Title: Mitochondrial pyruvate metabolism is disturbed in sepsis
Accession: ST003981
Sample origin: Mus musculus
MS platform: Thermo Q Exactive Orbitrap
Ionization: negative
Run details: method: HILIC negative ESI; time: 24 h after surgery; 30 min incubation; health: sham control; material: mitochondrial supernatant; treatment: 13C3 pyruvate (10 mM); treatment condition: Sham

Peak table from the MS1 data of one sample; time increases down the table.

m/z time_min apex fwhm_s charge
185.118 23.47 8.8e5 22 -
140.080 23.47 4.3e5 19 -
198.088 23.49 7.8e5 13 -
139.076 23.50 5.2e6 20 -
245.158 23.50 6.1e5 22 -
338.268 23.50 3.6e5 15 -
379.295 23.51 1.2e6 17 -
225.160 23.51 3.2e5 76 -
99.009 23.52 9.3e5 11 -
282.206 23.53 1.4e6 37 -
258.170 23.53 1.0e6 35 -
343.258 23.55 2.6e6 32 -
283.238 23.56 8.5e5 30 -
216.132 23.56 5.8e5 14 -
566.454 23.56 3.6e5 21 -
334.177 23.57 3.4e5 53 -
137.061 23.59 3.6e5 47 -
212.165 23.60 7.0e6 6 -
215.128 23.60 4.8e6 16 -
375.277 23.60 4.4e5 28 -
223.082 23.61 1.1e6 131 -
344.261 23.61 5.2e5 29 -
221.129 23.61 3.7e5 24 -
196.098 23.62 2.0e6 34 -
339.300 23.62 1.3e6 29 -
251.115 23.62 8.4e5 17 -
313.248 23.62 3.2e5 39 -
267.147 23.62 3.1e5 16 -
254.158 23.63 4.7e5 28 -
384.201 23.63 3.4e5 18 -
356.169 23.64 3.6e5 31 -
159.103 23.67 9.2e6 37 -
212.165 23.67 9.1e6 20 1
206.118 23.67 3.2e6 20 1
127.113 23.67 1.8e6 14 -
168.139 23.67 1.2e6 28 -
199.097 23.67 8.5e5 20 -
329.206 23.67 5.9e5 21 -
324.180 23.67 3.5e5 47 -
209.137 23.67 3.1e5 58 -
241.191 23.68 9.6e5 37 -
295.201 23.68 7.9e5 29 -
181.123 23.68 4.9e5 32 -
284.113 23.68 4.8e5 17 -
332.162 23.68 4.3e5 22 -
169.051 23.68 4.1e5 49 -
271.129 23.68 3.6e5 17 -
323.196 23.68 3.6e5 29 -
341.214 23.69 2.9e6 27 1
316.167 23.69 8.4e5 17 -
299.196 23.70 3.4e5 49 -
213.124 23.71 6.2e5 22 -
155.108 23.71 3.0e5 48 -
99.009 23.72 9.1e5 5 -
411.321 23.73 1.2e6 18 -
343.185 23.74 7.0e5 16 -
273.181 23.74 3.9e5 31 -
226.139 23.74 3.7e5 21 -
238.108 23.75 1.1e6 24 -
208.098 23.75 7.7e5 39 -
252.087 23.75 6.2e5 16 -
264.123 23.76 1.6e6 18 1
265.131 23.76 3.4e5 20 -
224.165 23.77 1.4e6 29 -
358.185 23.77 3.5e5 58 -
412.325 23.77 3.2e5 18 -
220.097 23.78 2.1e6 14 -
340.303 23.80 3.2e5 28 -
207.150 23.81 3.0e6 29 1
399.321 23.82 4.7e6 30 1
184.098 23.82 2.3e6 17 1
229.144 23.82 6.7e5 46 -
344.169 23.82 4.9e5 91 -
357.274 23.82 3.7e5 63 -
221.101 23.82 3.1e5 10 -
383.253 23.82 3.0e5 16 -
343.222 23.83 4.1e5 28 -
385.305 23.83 3.2e5 29 -
253.155 23.84 3.1e6 27 -
99.009 23.84 7.8e5 12 -
270.134 23.85 6.5e6 22 1
301.256 23.85 3.7e6 16 -
274.129 23.85 1.3e6 29 -
327.227 23.85 4.5e5 22 -
287.196 23.86 9.0e5 23 -
355.222 23.86 5.0e5 20 -
467.312 23.86 5.0e5 12 -
510.328 23.86 3.4e5 13 -
300.180 23.87 9.4e6 17 -
285.253 23.87 7.0e5 22 -
276.136 23.87 4.8e5 11 -
211.097 23.87 3.1e5 17 -
222.149 23.87 2.7e6 26 1
169.123 23.87 1.2e6 14 -
206.155 23.87 3.6e5 22 -
322.164 23.88 3.4e5 29 -
302.260 23.88 3.4e5 12 -
213.113 23.89 7.2e6 12 1
260.149 23.89 5.9e6 14 -
123.081 23.89 1.5e6 16 -
225.113 23.89 5.6e5 37 -
243.170 23.89 3.2e5 48 -
301.183 23.91 1.5e6 17 -
242.131 23.93 1.4e6 15 -
261.153 23.93 7.2e5 14 -
299.232 23.93 6.9e5 26 -
242.175 23.94 8.4e6 19 1
313.212 23.94 2.9e6 21 1
582.449 23.94 5.1e5 15 1
370.185 23.94 3.7e5 55 -
359.253 23.94 3.7e5 50 -
192.139 23.95 9.7e5 33 -
216.132 23.95 4.0e5 13 -
269.194 23.95 3.4e5 28 -
272.149 23.96 1.5e6 20 1
253.191 23.98 7.5e5 17 -
134.025 23.99 3.6e5 46 -
225.095 23.99 3.4e5 13 -
196.134 24.00 6.0e6 18 1
243.136 24.00 1.4e6 8 -
327.263 24.00 1.2e6 23 -
242.129 24.00 5.9e5 20 -
483.307 24.01 1.9e6 11 1
114.092 24.01 1.7e6 21 -
140.108 24.01 1.6e6 19 -
557.344 24.01 1.1e6 14 -
483.270 24.01 6.4e5 14 -
242.100 24.01 3.4e5 13 -
452.213 24.02 3.7e6 17 1
507.269 24.02 7.9e5 11 1
264.123 24.02 6.8e5 5 -
239.148 24.02 5.5e5 76 -
571.324 24.02 3.2e5 12 -
342.063 24.03 5.2e6 17 1
471.307 24.03 8.7e5 18 -
97.066 24.03 4.7e5 18 -
413.301 24.03 4.1e5 43 -
570.412 24.03 3.8e5 13 -
224.092 24.04 2.4e6 17 -
305.134 24.04 7.5e5 17 -
152.144 24.04 5.6e5 14 -
356.261 24.04 3.4e5 17 -
422.202 24.04 3.3e5 19 -
330.154 24.04 3.3e5 18 -
324.141 24.05 1.9e6 15 -
525.318 24.05 4.1e5 27 -
159.894 24.05 3.0e5 59 -
486.289 24.06 4.4e6 13 1
343.066 24.06 4.8e5 19 -
499.302 24.06 3.0e5 7 -
242.147 24.07 2.0e6 6 1
242.151 24.07 6.2e5 6 -
338.126 24.07 5.5e5 14 -
241.155 24.07 4.3e5 84 -
558.349 24.07 3.1e5 6 -
501.281 24.07 3.0e5 26 -
274.201 24.08 2.5e6 15 1
198.150 24.08 2.2e6 19 -
537.318 24.08 1.6e6 13 1
355.258 24.08 1.5e6 17 -
354.190 24.08 1.5e6 17 -
596.428 24.08 3.8e5 16 -
487.302 24.08 3.3e5 16 -
172.134 24.08 3.3e5 15 -
285.261 24.09 7.7e6 15 -
243.136 24.09 1.3e6 11 -
315.227 24.09 4.7e5 29 -
247.154 24.09 4.2e5 14 -
242.154 24.09 4.0e5 11 -
242.179 24.09 3.8e5 14 -
327.116 24.09 3.5e5 14 -
99.009 24.09 8.0e5 13 -
330.146 24.09 4.7e5 14 -
241.108 24.09 3.9e5 29 -
242.133 24.10 2.6e6 13 -
513.354 24.11 1.1e6 12 -
167.071 24.11 3.4e5 25 -
286.265 24.12 5.9e5 16 -
316.138 24.12 3.9e5 21 -
223.145 24.13 2.0e6 14 -
270.206 24.13 1.8e6 14 -
280.154 24.13 6.1e5 65 -
251.131 24.13 5.9e5 17 -
514.358 24.14 4.1e5 9 -
494.332 24.14 3.8e5 21 -
330.227 24.15 1.9e6 15 1
271.084 24.15 1.0e6 130 -
199.108 24.15 3.3e5 12 -
73.029 24.16 4.5e6 3 -
271.210 24.16 3.5e5 14 -
527.333 24.17 6.8e5 19 -
255.072 24.18 3.6e5 67 -
209.067 24.19 4.2e6 133 1
211.153 24.19 1.7e6 15 -
270.087 24.19 1.5e6 132 -
210.066 24.19 4.3e5 55 -
170.910 24.19 3.3e5 68 -
524.333 24.19 3.1e5 9 -
326.159 24.20 8.3e5 28 -
281.186 24.21 1.3e6 16 -
303.199 24.21 3.7e5 14 -
542.353 24.21 3.4e5 30 -
513.318 24.21 3.3e5 28 -
270.091 24.22 1.3e6 128 -
324.191 24.22 7.4e5 12 -
343.185 24.22 4.1e5 21 -
199.134 24.24 1.1e6 23 -
497.359 24.25 1.1e6 12 1
468.315 24.25 5.2e5 17 -
492.277 24.25 3.5e5 11 -
226.138 24.26 5.0e6 6 -
297.180 24.26 1.7e6 19 1
436.218 24.27 7.5e6 14 1
521.323 24.27 1.6e6 17 -
541.349 24.27 1.2e6 32 -
455.311 24.27 1.2e6 25 1
226.134 24.27 1.1e6 10 -
453.278 24.27 4.4e5 4 -
439.280 24.27 3.5e5 22 -
586.334 24.27 3.4e5 13 -
484.302 24.27 3.4e5 10 -
88.988 24.27 3.1e5 17 -
491.273 24.28 1.4e6 9 -
497.286 24.28 4.9e5 33 -
289.139 24.28 4.7e5 23 -
322.131 24.29 1.5e6 22 -
652.490 24.29 1.2e6 16 -
226.131 24.29 1.0e6 2 -
226.109 24.29 9.2e5 6 -
226.158 24.29 7.7e5 11 -
493.327 24.29 6.8e5 25 -
570.339 24.29 5.4e5 10 -
481.291 24.29 3.8e5 38 -
326.068 24.29 1.8e6 15 -
467.275 24.29 3.8e5 15 -
129.111 24.29 3.7e5 18 -
170.122 24.29 3.2e5 15 -
102.932 24.29 3.1e5 18 -
342.154 24.30 4.6e5 32 -
725.415 24.30 3.5e5 13 -
415.243 24.30 3.4e5 12 -
228.148 24.31 4.5e6 17 -
270.170 24.31 4.0e6 33 1
227.142 24.31 3.5e6 6 1
476.282 24.31 2.8e6 14 1
467.312 24.31 1.5e6 18 -
508.339 24.31 9.4e5 19 -
553.312 24.31 6.0e5 13 -
522.326 24.31 5.3e5 15 -
438.215 24.31 4.5e5 13 -
522.354 24.31 3.8e5 18 -
437.221 24.32 1.2e6 5 -
284.102 24.32 7.6e5 26 -
309.150 24.32 6.9e5 21 -
580.433 24.32 5.0e5 17 -
226.608 24.32 4.9e5 11 -
380.076 24.32 3.7e5 11 -
278.138 24.32 3.5e5 17 -
228.151 24.33 6.1e6 18 1
171.122 24.33 5.1e6 17 -
126.129 24.33 2.0e6 16 -
284.149 24.33 1.8e6 30 -
324.120 24.33 9.4e5 18 -
225.683 24.33 4.3e5 10 -
226.153 24.34 1.4e6 9 -
226.055 24.34 1.1e6 5 -
226.116 24.34 5.8e5 6 -
280.154 24.34 4.3e5 4 -
528.328 24.34 3.6e5 26 -
226.169 24.34 3.4e5 9 -
226.174 24.34 3.0e5 11 -
340.138 24.34 3.0e5 3 -
308.146 24.35 4.8e6 22 -
227.142 24.35 3.3e6 2 -
523.339 24.35 1.6e6 36 -
99.009 24.35 8.6e5 54 -
453.312 24.35 8.3e5 13 -
724.412 24.35 8.1e5 13 -
526.358 24.35 8.0e5 28 -
453.309 24.35 6.2e5 13 -
227.153 24.35 6.1e5 19 -
555.329 24.35 4.8e5 48 -
470.331 24.35 3.9e5 21 -
636.495 24.35 3.7e5 14 -
386.253 24.35 3.6e5 25 -
346.101 24.35 3.0e5 13 -
311.121 24.36 9.1e5 18 -
540.337 24.36 5.0e5 22 -
450.234 24.36 4.3e5 20 -
437.222 24.37 9.1e5 6 -
453.279 24.37 6.0e5 13 -
653.494 24.37 4.9e5 15 -
524.370 24.37 4.6e5 27 -
468.307 24.37 4.2e5 16 -
219.051 24.37 3.2e5 6 -
159.894 24.37 3.2e5 5 -
401.264 24.37 3.1e5 21 -
128.108 24.38 4.3e6 11 -
182.155 24.38 2.7e6 18 1
497.322 24.38 6.5e5 25 -
509.323 24.38 5.9e5 27 -
264.118 24.38 5.3e5 13 -
456.304 24.38 5.3e5 13 -
628.283 24.38 5.0e5 23 -
524.342 24.38 4.8e5 36 -
388.196 24.38 4.6e5 19 -
465.296 24.38 3.5e5 18 -
262.120 24.39 1.3e6 22 -
507.344 24.39 1.1e6 26 -
406.207 24.39 7.1e5 19 -
495.343 24.39 7.1e5 23 -
429.260 24.39 3.6e5 25 -
114.020 24.39 3.5e5 16 -
509.342 24.39 3.4e5 11 -
553.349 24.39 3.0e5 15 -
485.359 24.40 3.6e5 18 -
285.189 24.40 3.4e5 17 -
372.033 24.40 3.3e5 17 -
539.333 24.41 1.4e6 30 -
226.180 24.41 6.0e5 19 -
285.152 24.41 3.8e5 20 -
453.317 24.41 3.7e5 13 -
507.268 24.41 3.3e5 9 -
226.234 24.42 5.0e5 13 -
538.349 24.42 3.8e5 27 -
552.365 24.42 3.4e5 10 -
207.122 24.42 3.4e5 26 -
227.155 24.42 3.3e5 8 -
323.196 24.42 3.3e5 17 -
259.137 24.44 1.2e6 14 -
501.281 24.44 3.3e5 6 -
427.280 24.45 3.2e5 22 -
512.334 24.46 1.7e6 14 -
159.066 24.46 3.4e5 116 -
258.134 24.47 8.5e6 16 -
540.365 24.47 4.0e5 26 -
286.265 24.47 3.5e5 18 -
358.058 24.48 3.3e5 9 -
287.196 24.48 3.0e5 20 -
226.152 24.49 3.2e6 13 -
174.019 24.49 3.1e5 15 -
513.337 24.50 5.5e5 13 -
301.175 24.50 5.5e5 23 -
213.132 24.50 3.2e5 63 -
200.129 24.51 3.8e6 17 1
437.222 24.51 4.4e5 9 -
310.125 24.51 4.1e5 30 -
299.196 24.51 4.1e5 46 -
345.201 24.53 3.7e5 24 -
86.061 24.53 3.2e5 25 -
525.354 24.54 2.2e6 31 -
285.181 24.54 1.3e6 32 -
481.328 24.54 6.4e5 11 -
243.123 24.54 4.7e5 21 -
102.056 24.55 4.1e5 58 -
102.028 24.57 4.3e5 50 -
156.067 24.58 3.0e5 45 -
327.191 24.59 8.2e5 24 -
359.225 24.59 4.0e5 22 -
154.124 24.59 3.4e5 22 -
574.386 24.60 8.4e5 13 1
283.201 24.60 4.6e5 41 -
230.176 24.60 3.2e5 22 -
183.102 24.60 3.1e5 40 -
267.170 24.62 5.0e5 40 -
510.363 24.62 4.1e5 16 -
407.254 24.63 3.1e5 11 -
265.131 24.64 4.0e5 25 -
312.126 24.67 1.4e6 12 -
251.176 24.68 6.5e5 16 -
301.248 24.68 6.4e5 23 -
197.118 24.69 1.9e6 32 -
385.269 24.69 7.6e5 26 -
241.127 24.69 5.3e5 18 -
203.056 24.69 3.2e5 21 -
310.165 24.70 3.4e6 32 -
400.325 24.70 3.2e6 32 -
566.454 24.70 2.4e6 26 1
292.154 24.70 1.0e6 25 -
330.190 24.70 6.7e5 48 -
338.268 24.71 6.4e5 30 -
191.108 24.71 5.2e5 18 -
169.050 24.71 3.4e5 91 -
258.170 24.71 2.4e6 30 1
278.139 24.71 3.3e5 36 -
142.124 24.72 5.7e6 17 1
184.134 24.72 3.6e6 15 1
243.179 24.72 1.2e6 21 -
167.071 24.72 7.6e5 19 -
370.258 24.72 6.0e5 21 -
234.113 24.72 5.9e5 16 -
225.113 24.72 3.9e5 42 -
339.300 24.73 4.5e6 30 -
225.132 24.73 4.4e5 20 -
140.144 24.73 3.3e5 11 -
367.295 24.73 3.2e5 17 -
344.206 24.74 5.4e6 22 1
511.339 24.74 3.2e6 37 1
320.162 24.74 1.4e6 17 -
328.175 24.74 9.3e5 149 -
